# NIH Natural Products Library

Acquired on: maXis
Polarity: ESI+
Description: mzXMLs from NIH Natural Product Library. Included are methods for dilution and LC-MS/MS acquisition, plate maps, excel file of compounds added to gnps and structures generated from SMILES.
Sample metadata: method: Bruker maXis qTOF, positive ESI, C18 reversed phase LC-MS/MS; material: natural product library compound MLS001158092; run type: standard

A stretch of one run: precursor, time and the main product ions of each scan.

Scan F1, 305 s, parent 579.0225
main peaks: m/z 248.1062 450.1419 249.1117 266.0826 250.1190 260.1131 113.0670 407.1314 211.1191 290.0774 422.1450 242.9194 541.1311 218.0965 577.2577 238.0983 163.0258 183.0590 414.8790 115.0330 189.1104 286.9889 291.2902 300.0683 420.8596 577.4346 134.1233 206.1001 474.0033 217.0860 379.1364 235.1012 422.1795 484.9944 303.1123 365.1288

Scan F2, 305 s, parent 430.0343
main peaks: m/z 165.0915 150.0672 209.0773 146.0712 165.0165 153.0197 134.0841 201.0766 120.0590 166.1003 194.1174 95.0900 121.0624 164.8733 131.0046 104.0606 221.0806 135.0885 163.0995 217.1212 237.1012 265.0868 208.8925 235.1103 301.9225 133.1248 311.2828 133.0674 272.0859 118.0669 135.0584 154.0181 167.0707 181.1065 219.1171 148.0745

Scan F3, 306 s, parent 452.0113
main peaks: m/z 160.0860 132.0826 278.1702 149.8381 208.9099 341.3053 156.0453 233.0642 136.9106 137.0503 250.8815 251.0711 297.0594 320.8469 144.9765 305.1996 391.1919 414.9361 135.0053 97.9349 321.7102
other peaks: m/z 274.1418 212.0022 123.0889 360.7043

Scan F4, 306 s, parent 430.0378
main peaks: m/z 165.0914 166.0966 414.2715 150.0678 130.0633 239.0668 121.0680 103.0541 175.1461 151.0788 161.0776 147.9027 221.0759 374.1113 265.0828 120.0806 153.0179 171.9187 266.0933 106.0768 131.0685 134.0750 167.1043 263.1587 167.0323 226.9520 135.0831 164.0669 192.8705 191.0726 211.0816 130.9454 138.0470 201.0909 386.0717 144.0434

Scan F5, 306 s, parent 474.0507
main peaks: m/z 239.0556 323.1204 211.0697 184.0730 131.0024 307.1010 301.1175 286.9014 324.1136 158.0957 171.0977 245.1208 371.2355 413.1622 187.1179 219.0966 319.9741 390.1561 279.1170 135.0793 198.0515 226.0803 362.1838 161.0700 325.1464 267.1189 472.2849 170.0969 115.0545 123.0315 411.4205
other peaks: m/z 324.2390

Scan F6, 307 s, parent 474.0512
main peaks: m/z 239.0558 297.9830 240.0588 323.1121 146.0593 204.0937 348.1119 216.2455 374.6795 167.8333 214.9263 374.9569 276.0929 392.1532 200.0311 308.3755 240.1174 254.1169 324.1173 331.2109 351.1114 282.1278 372.1412 208.8668 390.1535 154.0652 424.1697 284.8791 325.1286 305.8816 423.1824 254.1391 314.8505 397.0516
other peaks: m/z 273.0753 355.3513

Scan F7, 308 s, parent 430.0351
main peaks: m/z 265.0884 237.0960 165.0912 131.0851 165.0675 239.0720 146.0930 178.0715 193.0558 209.0969 183.0753 132.0730 157.0365 247.0785 175.1041 121.0922 117.0700 166.0750 120.0784 167.0889 150.0600 163.0387 179.0932 197.0572 132.0913 191.0687 177.0717 266.0906 160.0704 211.0759 222.0667 181.0666 270.1069 182.1018 194.1275 221.0864

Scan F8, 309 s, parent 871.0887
main peaks: m/z 447.1892 448.1905 237.9632 432.6637 305.0152 135.0030 473.0939 447.8935 483.3041 573.0909 511.1004 579.7327 586.9479 133.9229 252.9663 365.1099 717.4147 548.1122 606.8447 350.9097 459.2146 702.8403 250.1978 356.9981 720.6702 736.1616 308.9557 417.0264 443.0543 582.1697 355.2441 459.3596 518.9052 590.9327 429.1932 438.1622

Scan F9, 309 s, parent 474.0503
main peaks: m/z 239.0567 324.1099 323.1065 391.1484 166.0510 391.2587 358.1346 314.0632 96.0434 184.0513 136.0920 311.1142 240.0532 129.9838 368.8692 199.0582 296.1030 242.0889 305.0952 250.1852 292.0347 175.0987 269.0610 322.1315 341.3199 390.1524 138.1125 169.0782 323.1718 158.8472 237.0706 393.1230 369.0910
other peaks: m/z 315.1063

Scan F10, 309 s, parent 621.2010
main peaks: m/z 619.3756 552.8519 98.0314 512.0998 343.9614 343.0208 313.0587 345.1230 559.0934 618.2380 141.0989 419.2974 453.1741 551.1218 135.0029 612.3532 268.1965 323.1468 371.1548 381.9374 389.8270 422.8300 290.8862 242.9474 267.0244 574.1458 447.2998 382.7936 386.8580 417.1931 344.2050 407.8513 498.9128 619.4213 480.8352 615.6871

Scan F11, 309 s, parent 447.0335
main peaks: m/z 246.2281 264.1927 115.0544 329.0481 158.1106 398.0910 445.1892 199.0947 280.9124 367.1320 266.0821 160.0863 437.1796 283.1916 435.1636 183.1290 440.0390 369.0527 412.1675 308.1551 397.1467 283.6926

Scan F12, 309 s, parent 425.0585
main peaks: m/z 241.0880 213.0970 170.0760 115.0587 337.3746 131.0092 242.1601 286.9013 158.0581 244.0935 355.3266 150.1257 241.1731 256.1017 242.0884 130.9272 189.1093 267.1025 325.2144 217.0905 283.0963 242.0269 331.2142 313.2067 284.0899 255.1010 126.0879 345.1362 359.1448 303.1931 162.0565
other peaks: m/z 423.3131 378.4409 212.7736

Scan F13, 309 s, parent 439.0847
main peaks: m/z 185.1043 241.0835 310.1463 282.1598 182.1068 201.7970 258.1492 437.2332 214.8748 237.1135 167.0965 205.9345 343.0392 298.1408 311.1584 149.0109 415.1346 240.1203 268.8097 300.8584 308.1446 283.1079 315.1575 363.1198 437.2053 244.8964 255.1012 307.0451 401.3539 185.0571 186.8320 406.2652
other peaks: m/z 105.1272

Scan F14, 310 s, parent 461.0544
main peaks: m/z 190.9295 132.0432 169.9801 337.1228 459.3342 254.1326 323.3866 418.1857 268.0500 301.1900 262.0524 190.0396 208.0420 249.1178 234.0923 330.0961 374.0055 132.0798 406.8553 342.1478 252.1472 359.2505 366.0385

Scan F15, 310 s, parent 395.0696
main peaks: m/z 254.1270 282.1203 211.0876 144.0786 156.0205 195.0850 283.1210 183.0456 213.0932 170.0760 185.1036 295.6923 179.0634 375.3037 183.0887 212.0952 169.0705 184.0919 393.2062 144.9261 149.0231 168.0782 173.2234 158.9276 205.9231 291.0357 182.0883 211.1192 255.1306 376.1679 162.8607 332.0879 217.0099
other peaks: m/z 169.1119 189.0887 254.9582

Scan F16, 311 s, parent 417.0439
main peaks: m/z 132.0804 178.9011 243.0128 339.6602 153.0713 161.9807 259.0648 170.0944 255.9286 176.9128 191.0149 256.1165 268.0208 292.1744 355.2144 393.6760 131.0708 332.6614 402.1801

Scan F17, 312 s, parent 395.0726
main peaks: m/z 254.1293 144.0763 211.0841 282.1214 315.3840 283.1417 255.1297 183.0954 238.1385 355.1619 295.0664 174.9066 224.9059 128.9761 220.9592
other peaks: m/z 107.0522 212.0921 176.9155 309.1274 185.1081 257.0219 349.0298 168.0757 238.9162 239.0731 343.8104 340.1593 211.1251 376.2491 210.8158 239.1408 130.0770 214.0386 254.1899

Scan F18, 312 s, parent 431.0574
main peaks: m/z 162.0896 321.1395 133.0676 216.1841 184.0974 284.8858 165.0704 269.9794 237.0954 166.0743 252.9666 322.0103 163.1226 155.8019 236.1402 332.2477 158.9653 265.0963 266.0887 360.9200 128.9512 207.0272 305.2971 119.0813 335.0980 415.2810 239.0608 320.9041 387.0854 174.0864 425.0556 194.0499 218.0286 324.9241 426.4149

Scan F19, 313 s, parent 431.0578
main peaks: m/z 417.1818 138.9936 174.9147 262.0439 103.0522 219.1264 374.6530 222.9227 414.2843 416.1788 162.9703 227.0513 161.0879 220.1116 427.4106
other peaks: m/z 179.7862 388.0615

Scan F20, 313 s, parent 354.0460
main peaks: m/z 135.0447 120.0564 159.1010 223.0921 233.1132 136.0508 244.1095 168.0759 319.1243 203.0944 224.9957 135.0865 194.9022 198.9239 280.0093

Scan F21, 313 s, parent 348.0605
main peaks: m/z 206.0798 290.1377 205.0721 190.0513 192.0690 230.0813 188.0750 291.1420 218.0849 133.0401 130.0589 172.0443 144.0436 174.0486 191.0556 173.0471 117.0551 176.0722 243.0813 244.9685 178.0213 273.1249 330.1328 145.0294 202.0478 204.0691 289.1413 162.0551 242.1049 266.9112 122.8463 163.0456 216.0731 272.1161 149.0525 188.0341

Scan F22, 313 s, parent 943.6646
main peaks: m/z 431.2058 565.1203 329.2330 324.1786 430.9565 629.7335 219.1058 432.2004 521.3074 501.1169 350.8582 437.1930 537.3934 406.8881 821.7068 814.0399 433.2112 487.8795 766.0583 768.9973 338.8541 635.2996 450.9745 505.1660 534.3802 650.6718
other peaks: m/z 212.1272 922.9712 925.7305 603.8295 785.6774 436.7977 230.0663 438.6590 432.2838 329.3052

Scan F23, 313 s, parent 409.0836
main peaks: m/z 310.1564 144.0799 185.1072 143.0754 225.1241 310.0943 134.9778 323.2262 157.0791 253.9015 208.9102 274.1027 282.1616 268.7515 145.0827 186.1062 213.1034 147.8933 336.9188 238.1603 250.0913 311.1605 211.0907 241.2014 214.9045 173.0954 239.1534 241.0716 277.0034 282.1950 98.0631 169.0889 171.0641 256.1072 292.1442 168.0785

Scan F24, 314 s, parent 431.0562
main peaks: m/z 416.1740 165.0986 262.0620 144.0817 157.9957 349.8521 219.1148 210.1171 235.0863 393.0012 417.1895 209.0971 178.9837 292.9609 370.9329 230.9424 392.2046 374.1251 323.0792 118.9663 309.8313 162.9727 323.1042 345.1736
other peaks: m/z 423.3157

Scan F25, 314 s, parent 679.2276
main peaks: m/z 102.0686 433.9154 363.9400 431.0760 604.4894 188.1267 490.7496 537.4207 565.1530 158.9579 270.0580 661.4581 341.8574 624.0870 213.1660 542.2622 471.1614 134.9962 299.1558 388.8222 433.1985 498.6735 98.0059 318.8646 677.5043 395.0041 413.9883 431.2131 671.9467 348.9444 675.5371 530.8338 587.7880 576.7136 676.4479 640.6882

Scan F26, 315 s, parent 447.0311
main peaks: m/z 231.9446 444.1825 160.0916 250.1761 290.1708 108.0388 297.1694 371.8458 215.0590 236.9576 223.0800 411.8771 327.2747 214.9510 350.9176 327.3071

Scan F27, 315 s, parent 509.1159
main peaks: m/z 437.2363 438.2332 255.1611 300.1563 249.0158 295.1196 196.1210 354.1837 185.0926 307.1152 312.1461 198.1161 480.2730 183.0957 222.1268 184.1002 256.1038 270.9254 207.0673 310.1467 322.1355 447.1446 224.1068 237.1108 267.0183 237.1322 339.1727 397.1986 309.1241 335.1782 148.9868 253.1313 284.1239 343.1788 367.1745 464.7679

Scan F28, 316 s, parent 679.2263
main peaks: m/z 538.3250 487.3163 329.1314 376.0175 668.9075 266.1472 409.8477 557.2036 612.7428 655.8697 677.4272 107.9705 440.0309 665.3896 150.0697 404.2742 472.2418 609.1172 175.0751 438.0334 440.2063 540.1182 569.8607 666.3757 225.0850 460.7687 524.7705 637.3622 677.1050 344.9848 353.0383 477.3026 491.0139 616.3544 411.2712 459.7738

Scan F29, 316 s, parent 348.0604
main peaks: m/z 206.0790 205.0738 290.1418 173.0489 190.0525 218.0775 174.0517 191.0551 291.1377 230.0884 129.0394 97.0506 193.0724 160.0386 134.0612 110.1258 147.0441 204.7767 177.0663 139.0779 138.0588 192.0679 228.1019 105.0579 109.9566 121.0111 219.0787 242.0767 229.1039 203.0884 204.0647 207.0872 170.0995 161.0574 188.0720 194.2051

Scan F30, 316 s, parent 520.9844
main peaks: m/z 160.0867 239.1750 399.2716 161.0914 317.1643 255.1568 113.1242
other peaks: m/z 119.0612 181.0639 99.0430 160.1313 114.0958 157.0953 256.1570 96.0815 197.0696 344.3936 449.9390 163.1047 196.1682 320.9041 298.1547 401.2147 254.1200 100.1095 118.0519 140.0702 357.9052 377.1646 385.7942 98.0708 339.9830 299.1315 176.1459 398.0595 503.5070

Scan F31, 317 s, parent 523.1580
main peaks: m/z 160.0868 239.1742 255.1577
other peaks: m/z 161.0891 225.1970 398.2540 299.1473 317.1539 157.1012 100.1135 150.8926 298.1706 117.8639 203.0886 181.0694 192.8790 121.8534 399.2578 226.1973 180.0210 357.0136 339.1141 256.1703 119.0879 96.0800 97.0879 252.1478 395.7244 155.9262 160.1394 254.1456 257.1652 318.1542

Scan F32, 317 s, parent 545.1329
main peaks: m/z 261.1540 386.2414 339.1433 180.0632 262.1577 182.0649 543.1379 263.1234
other peaks: m/z 261.7853 289.6829 243.1440 161.0676 327.7394 387.2420 300.2446 319.1775 125.1155 303.2594 132.0662 174.1285 229.1613 388.2451 420.2356 184.0759 181.0667 183.0754 323.0471 258.0280 218.0082 471.8962 364.1717 400.1592 524.2695 164.9810 304.1820 421.2496

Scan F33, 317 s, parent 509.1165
main peaks: m/z 438.2318 159.0898 300.1481 437.2347 343.1995 326.1667 297.1368 339.2029 313.1613 366.1684 348.1604 146.0642 257.2071 244.0379 299.9033 389.8118 381.1949 152.1297 212.1125 452.2727 100.8677 159.1110 199.1229 322.1855 491.2637 134.9939 197.1089 381.0711 159.0683 213.1544 296.3672 239.1549 255.1466 451.2279 221.1195 226.1135

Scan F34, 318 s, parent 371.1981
main peaks: m/z 268.2639 269.2684 229.0710 199.0894 243.2333 245.9506 95.0863 270.9909 221.2201 109.0944 271.2138 267.8385 255.2319 352.2873 268.7024 199.8624 211.2091
other peaks: m/z 194.0722 101.9460 197.9397 168.1378

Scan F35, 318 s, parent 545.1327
main peaks: m/z 261.1552 180.0600 262.1612 182.0646 543.1484 386.2353 243.1472 339.1434 260.0042 313.1999 123.8807 368.9651 420.2376 387.2635 184.9788 187.7938 321.1216 240.1822 340.1431 309.0364 317.0190 341.2356 387.3674 135.0493 153.0442 322.0532 371.0478 377.9845 127.0463 476.7985 387.2333 320.1380 221.0128 289.0970 241.9714 130.0724

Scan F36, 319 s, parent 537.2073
main peaks: m/z 195.0715 284.3385 337.1376 201.8707 434.1557 447.9908 463.2286 291.0664 434.1889 233.0491 254.1296 214.9182 283.1416 338.4069 375.8979 290.0588 305.0851 435.2055 251.8914 282.1211 257.1144 277.0428 199.9664 318.1718 437.1903 325.1681 353.1319 251.1749 345.1808 387.1676 359.0659 401.2026 534.2323 294.2158 286.8914 293.0358

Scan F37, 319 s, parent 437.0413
main peaks: m/z 275.1050 303.1193 216.8811 128.0465 261.0483 230.0780 151.1493 157.0839 319.8496 211.1830 363.9854 191.0314 105.0681 324.9528 403.1945 313.1929 197.0781 325.8575 322.1496

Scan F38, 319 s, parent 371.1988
main peaks: m/z 268.2634 160.0865 124.9241 269.2663 295.2032 140.9974 149.1224 133.0675 307.0593
other peaks: m/z 295.2306

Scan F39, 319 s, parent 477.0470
main peaks: m/z 240.0389 326.1114 258.0527 259.0572 324.1012 239.0557 474.2063 323.1132 328.1357 135.0768 154.9707 214.0444 325.0950 152.8402 344.1202 286.9993 121.0615 197.0250 117.8984 105.0743 241.0497 407.3615 342.1039 288.7384 128.0578 255.1364 211.0557 327.1226 240.0773 196.0517 241.9343 297.1384 150.1039 260.0717 308.3476 309.1064

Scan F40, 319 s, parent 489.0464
main peaks: m/z 310.1534 325.9976 185.1263 185.0979 280.0789 183.1023 351.4023 144.0805 331.0262 143.0658 208.9359 240.0408 217.0716 130.0633 142.9515 274.9499 313.1964 307.8794 311.1568 283.1584 143.0872 282.1679 419.1837 239.9478 475.2917 241.0868 241.9219 383.0588 293.1346
